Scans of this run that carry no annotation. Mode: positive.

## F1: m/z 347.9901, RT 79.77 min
strong (>30%): 289.156 331.269
medium (5-30%): 186.985 190.962 219.113 261.242 263.276 266.985 291.154 293.285 305.227 307.285 330.240 340.302
weak (<5%): 277.309 306.137 308.364 332.196

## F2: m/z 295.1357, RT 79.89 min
strong (>30%): 277.197
medium (5-30%): 123.009 137.060 151.119 179.088 197.163 221.167 235.197 236.196 237.140 238.231 239.121 249.246 253.216 259.245 276.283 278.243
weak (<5%): 193.160

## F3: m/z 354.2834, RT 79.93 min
strong (>30%): 102.986 175.048
medium (5-30%): 294.264 336.293 337.281
weak (<5%): 222.161 224.264 266.236 267.102 269.123 270.057 280.300 292.294 295.154 296.133 311.264 312.293 318.301

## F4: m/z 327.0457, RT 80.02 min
strong (>30%): 223.995 224.979 266.987
medium (5-30%): 98.984 153.070 233.036 249.974 266.006 267.011 267.993
weak (<5%): 141.996 171.080 183.023 197.078 215.025 229.101 251.046 267.115

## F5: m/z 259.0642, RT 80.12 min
strong (>30%): 156.927 199.067 216.997 241.193 242.081
medium (5-30%): 113.998 123.108 149.036 163.167 177.103 185.157 200.980 203.118 213.159 215.129 216.162 223.208 231.113

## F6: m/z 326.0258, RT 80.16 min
strong (>30%): 265.939 267.011 308.219
medium (5-30%): 238.249 252.156 264.990 268.075 284.140 290.290 307.351 309.179
weak (<5%): 181.057 212.994 231.145 237.190 251.147 289.225 291.253

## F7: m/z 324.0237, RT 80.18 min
strong (>30%): 264.089 264.976 305.293 306.189 307.236
medium (5-30%): 179.106 180.031 235.164 238.943 250.197 261.058 263.194 266.040 268.251 281.166 282.257 289.176 296.275

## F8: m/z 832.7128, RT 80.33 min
strong (>30%): 184.018
medium (5-30%): 547.637 575.870 576.904 649.710 747.885 772.740 773.661 774.589 775.486 814.798 815.730
weak (<5%): 355.237 561.641 747.047 750.785 758.706 796.620

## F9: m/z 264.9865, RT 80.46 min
strong (>30%): 222.977 223.978 264.987
medium (5-30%): 221.993 224.979
weak (<5%): 95.085 135.117 207.003 241.987 247.242 247.972

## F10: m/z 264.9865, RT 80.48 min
strong (>30%): 247.207
medium (5-30%): 123.073 149.103 163.099 205.132 207.162 219.130 229.170 246.307 248.094
weak (<5%): 95.069 137.092 139.066 165.111 181.108 206.103 209.175 223.126

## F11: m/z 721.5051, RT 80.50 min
strong (>30%): 183.957 597.625 636.258 660.887 661.643 663.172 702.984 703.743
medium (5-30%): 397.323 469.367 533.311 580.667 595.299 637.138 647.430 664.325 704.627 716.035

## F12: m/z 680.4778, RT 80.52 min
strong (>30%): 620.319 621.341 622.302 624.437 661.740 662.618 663.485
medium (5-30%): 522.909 574.193 595.182 596.132 602.376 603.338 623.256 635.427 636.329 644.786 645.505

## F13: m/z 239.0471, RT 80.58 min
strong (>30%): 116.968 138.000 179.027 195.036 196.040 197.041
medium (5-30%): 117.971 162.001 180.995 182.154
weak (<5%): 124.112 134.979 156.012 180.011 181.084 196.169 221.201 222.186

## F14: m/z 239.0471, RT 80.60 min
strong (>30%): 178.968 195.990 197.005 221.143
medium (5-30%): 132.981 181.105 182.068 193.067 195.018 203.240 222.163
weak (<5%): 89.088 123.019 124.017 138.122 151.129 177.083 220.203

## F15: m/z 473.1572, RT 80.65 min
strong (>30%): 195.036 237.083 361.156 417.219
medium (5-30%): 103.075 116.968 217.020 296.941 320.962 325.159
weak (<5%): 95.086 104.992 123.116 201.053 225.107 299.355 301.110 408.253

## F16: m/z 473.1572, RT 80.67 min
strong (>30%): 236.998 417.260 455.374
medium (5-30%): 194.989 385.297 387.945 391.123 399.224 413.224 414.382 415.172 431.222 454.477 456.361
weak (<5%): 267.176 325.106 343.186 389.048

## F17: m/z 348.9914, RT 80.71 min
strong (>30%): 104.992 109.101 135.116 184.985 245.272 246.769 288.981 331.237 332.125
medium (5-30%): 258.029 331.294

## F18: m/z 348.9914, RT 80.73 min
strong (>30%): 289.192 291.168 331.233
medium (5-30%): 137.076 177.165 195.082 205.060 261.172 263.953 266.999 275.219 303.278 305.260 306.127 307.124 321.296 330.394 332.162

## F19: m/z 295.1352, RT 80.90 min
strong (>30%): 277.166
medium (5-30%): 97.025 137.037 149.083 178.983 193.128 195.145 207.086 217.167 221.153 233.146 235.035 237.084 249.170 253.242 259.216 278.138
weak (<5%): 123.110

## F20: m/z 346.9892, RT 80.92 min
strong (>30%): 104.992 259.165 286.982
medium (5-30%): 99.899 109.101 267.065

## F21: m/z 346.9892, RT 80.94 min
strong (>30%): 287.157 329.222
medium (5-30%): 186.996 202.163 209.246 219.236 235.152 262.106 265.032 273.276 275.093 289.175 291.121 301.248 303.274 304.791 319.355 330.148

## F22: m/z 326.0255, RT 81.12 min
strong (>30%): 224.979 266.986
medium (5-30%): 98.984 223.995 233.036 249.974 266.006 267.010 267.992
weak (<5%): 141.996 153.070 163.034 174.992 183.023 197.078 229.102 251.046 253.142

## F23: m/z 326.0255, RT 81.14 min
strong (>30%): 267.019
medium (5-30%): 197.164 245.018 250.967 253.116 268.150 309.219 310.251
weak (<5%): 132.957 137.040 175.029 177.112 183.098 221.157 239.161 269.124 284.239 285.254

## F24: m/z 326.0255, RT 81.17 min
strong (>30%): 266.006 266.990
medium (5-30%): 224.979
weak (<5%): 222.994 223.978 248.974 265.005

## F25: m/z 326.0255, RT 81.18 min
strong (>30%): 266.020 308.222
medium (5-30%): 241.243 265.049 266.981 268.186 284.291 307.229 309.261
weak (<5%): 181.072 209.162 237.180 251.205 263.208 280.327 283.100 291.286 298.263

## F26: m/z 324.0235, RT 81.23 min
strong (>30%): 264.060 265.008 305.207 306.238 307.253
medium (5-30%): 179.014 180.039 181.134 235.100 239.064 261.207 263.128 266.087 277.162 279.187 280.165 282.128 288.285

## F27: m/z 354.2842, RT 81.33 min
strong (>30%): 102.982 175.074 337.282
medium (5-30%): 294.315 336.290
weak (<5%): 119.018 164.176 222.149 266.208 267.124 269.132 280.217 295.181 296.316 297.186 311.171 312.187 318.327

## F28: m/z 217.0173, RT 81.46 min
strong (>30%): 155.019 157.025 172.995 199.027
medium (5-30%): 114.996 161.057 175.118
weak (<5%): 110.988 114.055 135.110 143.042 157.965 159.134 172.191 176.032 181.192 189.076 200.119

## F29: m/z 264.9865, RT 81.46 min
strong (>30%): 222.977 223.978 264.987
medium (5-30%): 221.993 224.979
weak (<5%): 109.101 135.117 241.989 247.242 247.972

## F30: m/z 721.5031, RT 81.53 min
strong (>30%): 184.031 636.114 661.613 685.543 703.073 703.763 704.672
medium (5-30%): 397.289 580.610 597.626 603.298 609.364 637.186 647.331 660.842 662.547 663.439 664.357

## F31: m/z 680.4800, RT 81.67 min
strong (>30%): 620.457 624.464 662.669 663.555
medium (5-30%): 397.464 537.469 549.465 594.358 595.343 596.138 619.133 621.438 622.518 623.322 636.610 644.708 645.551 662.030

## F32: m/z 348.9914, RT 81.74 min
strong (>30%): 104.992 111.116 121.101 123.117 184.986 252.814 257.107 288.982 320.925 331.247

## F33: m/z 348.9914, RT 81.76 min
strong (>30%): 289.181 331.209
medium (5-30%): 123.085 163.131 186.942 235.165 247.223 261.051 267.018 288.207 291.105 292.041 303.175 305.257 307.163 313.265 330.276 332.248

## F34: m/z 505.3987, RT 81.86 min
strong (>30%): 445.326 487.451 497.006
medium (5-30%): 391.248 417.308 419.826 421.014 423.189 429.386 443.512 447.314 461.319 462.360 463.282 469.513 470.368 488.366 489.380

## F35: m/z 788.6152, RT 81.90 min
strong (>30%): 183.992 552.668
medium (5-30%): 506.375 603.701 647.676 703.444 728.504 729.551 730.504 731.301 745.616 770.057 770.858 771.733
weak (<5%): 531.520 686.855 714.519 744.530

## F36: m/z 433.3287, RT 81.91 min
strong (>30%): 98.984 149.023
medium (5-30%): 104.992 123.080 135.117 186.995 208.953 210.950 239.000
weak (<5%): 107.086 109.101 121.100 162.938 165.026 214.880 373.219 387.730 415.374

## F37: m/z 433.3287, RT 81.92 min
strong (>30%): 85.051 127.147 141.079 268.993 275.207 289.255 293.249 320.953 323.019 373.331 375.081 415.370 416.305
medium (5-30%): 149.044 239.024 307.175 322.061 351.047

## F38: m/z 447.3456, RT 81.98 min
strong (>30%): 141.013 289.062 307.164
medium (5-30%): 85.053 99.021 148.968 429.443
weak (<5%): 83.064 166.959 286.946 287.871 387.233 389.015 431.234

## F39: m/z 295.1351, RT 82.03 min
strong (>30%): 277.136
medium (5-30%): 123.088 178.973 207.136 221.161 235.127 237.047 249.169 252.125 253.198 259.134 278.190
weak (<5%): 167.122 177.082 209.063 238.080 238.966 251.120

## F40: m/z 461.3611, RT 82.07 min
strong (>30%): 149.023
medium (5-30%): 156.807 193.083 194.007 195.099 198.196 239.001 255.119 387.219 401.254 443.381

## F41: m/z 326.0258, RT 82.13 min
strong (>30%): 224.979 266.986
medium (5-30%): 98.984 223.995 249.974 266.005 267.010 267.993
weak (<5%): 133.086 141.996 153.070 174.992 183.022 197.079 233.036 251.048 253.140 267.154

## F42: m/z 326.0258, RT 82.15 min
strong (>30%): 267.008
medium (5-30%): 133.051 197.128 245.174 250.983 253.092 269.146 285.157 308.357 309.247
weak (<5%): 137.061 182.993 221.005 266.247 267.978 283.138 284.130 310.327

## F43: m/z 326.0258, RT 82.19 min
strong (>30%): 265.961 308.302
medium (5-30%): 211.133 265.068 267.002 268.192 284.046 307.280 309.182
weak (<5%): 140.033 151.054 180.979 241.104 251.173 263.059 281.211 290.262 298.340

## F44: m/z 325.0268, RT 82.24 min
strong (>30%): 265.018 307.341
medium (5-30%): 123.024 181.083 193.140 209.122 243.146 251.112 264.267 265.996 267.061 279.260 282.204 283.233 289.348 306.233 308.249
weak (<5%): 237.232

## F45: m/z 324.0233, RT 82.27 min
strong (>30%): 264.153 265.015 305.268 306.261
medium (5-30%): 179.126 180.073 221.165 225.195 237.208 239.044 251.241 261.311 266.074 278.299 280.290 281.291 296.363 307.233

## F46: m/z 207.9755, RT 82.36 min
strong (>30%): 151.033 166.076 167.050 180.226 189.161 190.200
medium (5-30%): 84.057 110.101 111.085 116.925 121.012 133.031 136.087 149.096 161.081 165.108 179.040 193.113

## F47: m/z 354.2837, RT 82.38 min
strong (>30%): 102.982 175.023 337.198
medium (5-30%): 294.231 336.238
weak (<5%): 163.085 181.018 192.170 222.038 236.221 267.055 268.972 295.072 296.192 297.161 308.336 318.272 319.244

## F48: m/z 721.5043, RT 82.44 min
strong (>30%): 183.935 637.276 661.423 662.610 663.629 703.652 704.619
medium (5-30%): 517.347 551.597 576.682 580.815 597.545 609.312 639.486 647.608 660.360 677.680 702.833

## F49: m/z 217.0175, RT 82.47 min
strong (>30%): 155.079 157.016 173.057 199.067
medium (5-30%): 59.066 111.008 114.005 156.087 158.024 161.137 175.097 175.959 189.165 200.101
weak (<5%): 115.023 142.992 147.078 171.155

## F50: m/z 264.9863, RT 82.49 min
strong (>30%): 222.977 223.978 264.987
medium (5-30%): 221.993 224.979
weak (<5%): 95.085 109.101 241.988 247.242 247.973 251.983

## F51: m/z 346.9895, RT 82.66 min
strong (>30%): 104.992 109.101 123.081 177.010 186.997 206.966 263.175 275.719 286.980 311.277 315.233

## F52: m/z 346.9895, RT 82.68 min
strong (>30%): 287.040 329.255
medium (5-30%): 163.069 187.011 193.142 207.156 209.183 217.222 247.160 262.012 264.939 273.303 285.234 289.150 303.255 305.028 328.248 330.280

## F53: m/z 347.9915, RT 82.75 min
strong (>30%): 104.992 123.081 143.879 184.986 254.939 288.984 291.154 320.289 331.183 331.256

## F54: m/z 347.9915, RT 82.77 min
strong (>30%): 291.150 331.319
medium (5-30%): 149.145 195.163 233.157 237.239 261.262 266.960 275.268 289.167 305.210 310.905 313.240 321.355 330.325 332.400
weak (<5%): 179.204 191.096

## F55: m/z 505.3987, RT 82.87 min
strong (>30%): 445.266 487.497
medium (5-30%): 377.383 417.346 423.332 429.518 431.447 443.523 446.253 447.321 448.251 460.714 461.546 463.220 469.455 488.481 496.850 497.479

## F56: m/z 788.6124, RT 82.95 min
strong (>30%): 183.945 552.789 770.563
medium (5-30%): 603.702 647.650 703.396 728.633 729.713 730.561 731.355 745.517 771.741
weak (<5%): 185.023 532.412 648.473 746.634 752.910 753.592

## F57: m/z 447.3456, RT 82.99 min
strong (>30%): 141.002 289.064 307.144
medium (5-30%): 85.006 99.034 148.909 429.271
weak (<5%): 83.084 166.938 287.185 365.191 387.265 389.236 403.288 430.262 431.043

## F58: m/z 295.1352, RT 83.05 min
strong (>30%): 235.115 237.106 277.250
medium (5-30%): 123.086 137.065 179.015 217.188 221.178 223.131 249.194 251.994 253.094 259.120 267.067 278.146
weak (<5%): 207.126 211.096 236.127

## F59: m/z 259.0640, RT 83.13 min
strong (>30%): 156.975 217.022 241.161
medium (5-30%): 122.066 174.040 175.080 177.042 184.992 197.184 199.198 200.122 201.163 205.128 213.119 215.160 231.185 240.064 242.215

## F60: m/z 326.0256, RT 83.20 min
strong (>30%): 266.001 308.190
medium (5-30%): 265.103 266.997 268.054 284.130 290.283 307.245 309.128
weak (<5%): 181.074 211.212 238.164 241.068 244.055 282.142 283.084 291.255 298.142

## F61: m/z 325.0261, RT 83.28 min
strong (>30%): 264.997 307.234
medium (5-30%): 180.994 193.133 237.194 243.159 251.160 265.972 267.039 283.183 289.217 306.230
weak (<5%): 123.055 153.020 233.210 279.249 282.185 308.274

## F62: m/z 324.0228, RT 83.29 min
strong (>30%): 264.003 264.987
medium (5-30%): 222.977 239.000

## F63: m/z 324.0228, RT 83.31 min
strong (>30%): 264.024 264.982 266.086 305.204 306.212
medium (5-30%): 179.159 180.084 181.027 209.045 238.962 250.123 263.094 280.129 281.186 282.162 288.281 289.283 307.213

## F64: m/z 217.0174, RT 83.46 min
strong (>30%): 155.079 157.029 173.015 199.081
medium (5-30%): 59.086 114.981 175.042 176.059
weak (<5%): 110.080 114.109 128.965 147.099 157.900 159.140 161.092 171.102 182.084 200.211

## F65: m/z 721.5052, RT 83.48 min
strong (>30%): 184.071 661.421 663.576 703.685 704.672
medium (5-30%): 551.522 580.562 597.669 598.681 636.289 637.300 639.237 643.364 659.435 662.348 664.517 679.603 702.812

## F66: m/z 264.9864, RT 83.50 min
strong (>30%): 222.977 223.978 264.987
medium (5-30%): 221.993 224.979
weak (<5%): 95.085 109.101 205.973 241.988 247.242 247.972

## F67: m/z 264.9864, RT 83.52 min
strong (>30%): 247.231
medium (5-30%): 95.111 97.129 122.991 135.000 149.089 151.186 163.138 181.026 205.084 207.177 219.244 223.179 229.207 246.290
weak (<5%): 137.157 237.280 248.151

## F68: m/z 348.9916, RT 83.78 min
strong (>30%): 266.963 289.172 331.179
medium (5-30%): 151.046 187.102 205.173 227.128 247.218 249.124 261.150 265.287 291.148 303.331 305.245 306.328 307.198 321.378 332.363

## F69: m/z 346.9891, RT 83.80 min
strong (>30%): 104.992 184.986 286.979
medium (5-30%): 123.080 142.958 180.828 192.230 285.182 308.224

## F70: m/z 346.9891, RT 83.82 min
strong (>30%): 286.903 329.340
medium (5-30%): 123.054 187.018 193.119 205.137 217.194 244.932 262.063 264.867 285.279 288.964 291.333 301.306 303.323 305.068 311.153 330.202

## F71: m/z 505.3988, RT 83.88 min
strong (>30%): 445.372 487.485 496.928
medium (5-30%): 341.060 371.269 389.402 417.245 420.205 421.149 423.236 446.337 447.320 448.199 449.336 460.293 461.458 463.335 488.527

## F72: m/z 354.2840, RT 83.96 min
strong (>30%): 103.025 175.096 337.323
medium (5-30%): 336.262
weak (<5%): 222.178 223.159 266.232 267.108 269.067 272.123 273.246 295.240 296.219 297.112 309.987 311.272 318.307 338.159

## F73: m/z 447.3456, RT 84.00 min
strong (>30%): 141.017 289.080 307.154
medium (5-30%): 85.064 99.018 148.938 429.427
weak (<5%): 83.085 166.984 287.273 365.037 387.132 389.128 430.386 431.176

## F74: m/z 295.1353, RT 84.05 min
strong (>30%): 235.096 237.061 277.206
medium (5-30%): 122.993 137.052 179.180 181.136 209.233 221.155 236.155 249.159 251.143 253.269 259.174 276.145 278.247
weak (<5%): 210.997 238.298

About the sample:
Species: Homo sapiens
Mass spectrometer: LTQ Orbitrap Velos
Material: Calu-3 2B4 cells
Time: 0 hours
Method: lipidomics, positive mode
Treatment: icMERS-CoV infection
Title: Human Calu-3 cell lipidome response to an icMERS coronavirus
